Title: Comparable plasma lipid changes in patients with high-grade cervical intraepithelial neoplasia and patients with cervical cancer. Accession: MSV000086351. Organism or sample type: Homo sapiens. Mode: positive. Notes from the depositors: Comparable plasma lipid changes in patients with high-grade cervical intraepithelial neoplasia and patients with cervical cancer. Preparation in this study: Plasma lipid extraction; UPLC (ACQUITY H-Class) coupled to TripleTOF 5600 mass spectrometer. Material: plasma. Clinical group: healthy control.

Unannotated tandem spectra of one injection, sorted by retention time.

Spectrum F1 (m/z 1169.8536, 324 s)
134.0935=4
1048.6693=8
1152.8365=8
1169.8379=100
1169.8475=79
1169.8668=54

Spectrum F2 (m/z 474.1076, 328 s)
59.0610=5
125.1227=5
172.1102=11
172.1232=11
338.1894=5
344.9498=5
353.1273=5
362.1960=5
474.1072=100
474.1134=50

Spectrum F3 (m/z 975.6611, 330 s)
535.4489=4
874.4535=4
906.4355=4
911.8288=4
913.8052=4
913.9034=4
946.2579=9
975.6545=73
975.6634=100
975.6722=73

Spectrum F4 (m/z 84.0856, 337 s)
84.0418=5
84.0560=10
84.0780=50
84.0806=75
84.0832=100

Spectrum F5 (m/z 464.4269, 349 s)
431.0822=27
447.1135=27
447.1225=33
447.3824=20
447.3884=40
447.3944=73
447.4004=100
447.4094=54
447.4213=40
464.4205=60

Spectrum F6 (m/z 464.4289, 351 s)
74.0990=16
447.1158=26
447.3878=53
447.3997=95
447.4087=100
447.4146=42
464.4258=74
464.4350=58

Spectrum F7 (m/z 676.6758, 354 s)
338.3269=14
338.3321=36
338.3399=31
338.3477=24
339.3386=29
339.3438=36
339.3516=24
676.6658=75
676.6731=100
676.6841=85

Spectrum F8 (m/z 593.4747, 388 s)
584.9252=18
593.4682=59
593.4750=100
593.4819=68

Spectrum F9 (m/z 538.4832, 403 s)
281.0588=14
282.0474=14
521.1207=19
538.4798=100
538.4864=95

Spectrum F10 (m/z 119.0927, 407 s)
57.0809=14
60.0454=28
60.0498=14
60.0553=14
65.0447=14
73.0929=14
77.0764=14
79.0537=14
91.0523=72
91.0550=100

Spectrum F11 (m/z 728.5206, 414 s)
666.9250=6
711.5721=6
726.3126=6
728.5113=33
728.5266=100

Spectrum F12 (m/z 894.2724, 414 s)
59.0598=5
772.7754=5
779.4116=5
787.0787=5
787.1858=5
797.1113=5
894.2601=100
894.2686=55
894.2812=95

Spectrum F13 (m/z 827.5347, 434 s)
346.9654=5
677.5704=5
769.9263=5
775.2319=5
776.0504=5
781.4481=5
782.7599=5
805.5742=10
827.5370=100
827.5452=58

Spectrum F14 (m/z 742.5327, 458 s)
184.0684=4
681.6848=4
682.3712=4
690.8529=4
723.5355=8
742.5240=56
742.5394=100

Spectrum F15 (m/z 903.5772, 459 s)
626.5107=37
626.5284=79
886.5393=63
886.5477=100
886.5688=37
903.5655=87
903.5825=92

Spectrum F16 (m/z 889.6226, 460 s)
831.5404=17
831.5608=43
831.5730=64
831.5893=21
831.5975=17
889.6130=100
889.6257=95
889.6341=69

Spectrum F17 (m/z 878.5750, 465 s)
601.5050=40
601.5154=45
601.5293=37
861.5328=39
861.5536=32
861.5619=24
878.5737=100
878.5863=49

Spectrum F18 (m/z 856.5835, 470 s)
178.1266=2
184.0758=5
856.5746=100
856.5870=71
856.5953=63

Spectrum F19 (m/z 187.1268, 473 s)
54.8928=4
88.0324=14
104.9959=9
145.0939=14
169.9704=14
187.1247=59
187.1286=100

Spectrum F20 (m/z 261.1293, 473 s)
88.1093=2
131.0887=2
177.0778=2
179.1482=2
185.1374=2
187.0687=2
191.1020=2
244.1109=3
261.1282=100
261.1328=63

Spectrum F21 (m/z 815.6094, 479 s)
757.5397=48
757.5474=52
757.5552=55
757.5669=46
757.5746=37
815.6011=90
815.6091=100
815.6212=52

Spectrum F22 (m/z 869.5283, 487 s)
781.5722=34
782.5284=45
782.5403=45
782.5482=72
782.5600=100
782.5798=45
869.5361=50

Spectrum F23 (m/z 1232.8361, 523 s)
828.5342=5
828.5545=9
829.5472=5
830.5363=5
1232.8248=100
1232.8348=73
1232.8447=59

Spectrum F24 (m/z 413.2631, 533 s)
57.0384=3
59.0643=3
59.0686=6
119.0858=3
154.1366=3
172.1157=3
201.1649=3
233.1681=3
413.2581=81
413.2668=100

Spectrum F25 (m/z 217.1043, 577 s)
69.0699=4
98.9783=8
111.1156=8
129.1261=8
158.0094=46
158.0130=42
175.9856=13
217.1036=54
217.1078=100

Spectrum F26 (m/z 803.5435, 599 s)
184.0703=12
745.5903=12
772.5695=25
775.5845=12
776.5804=12
803.5368=100
803.5448=87

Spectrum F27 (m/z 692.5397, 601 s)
184.0700=6
414.2518=6
491.1238=6
521.4490=6
577.5322=6
657.5133=6
661.7372=6
692.5302=76
692.5450=100

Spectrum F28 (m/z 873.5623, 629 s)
343.8896=5
856.5856=9
873.5568=100
873.5693=95

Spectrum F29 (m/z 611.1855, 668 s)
221.0786=5
355.0644=9
356.0608=14
356.0928=14
526.1731=5
550.9167=5
611.1851=100

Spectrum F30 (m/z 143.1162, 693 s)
59.0644=9
82.9964=9
83.0028=13
84.0824=26
101.0057=13
101.1051=17
101.1079=26
102.0935=17
143.1149=100
143.1183=87
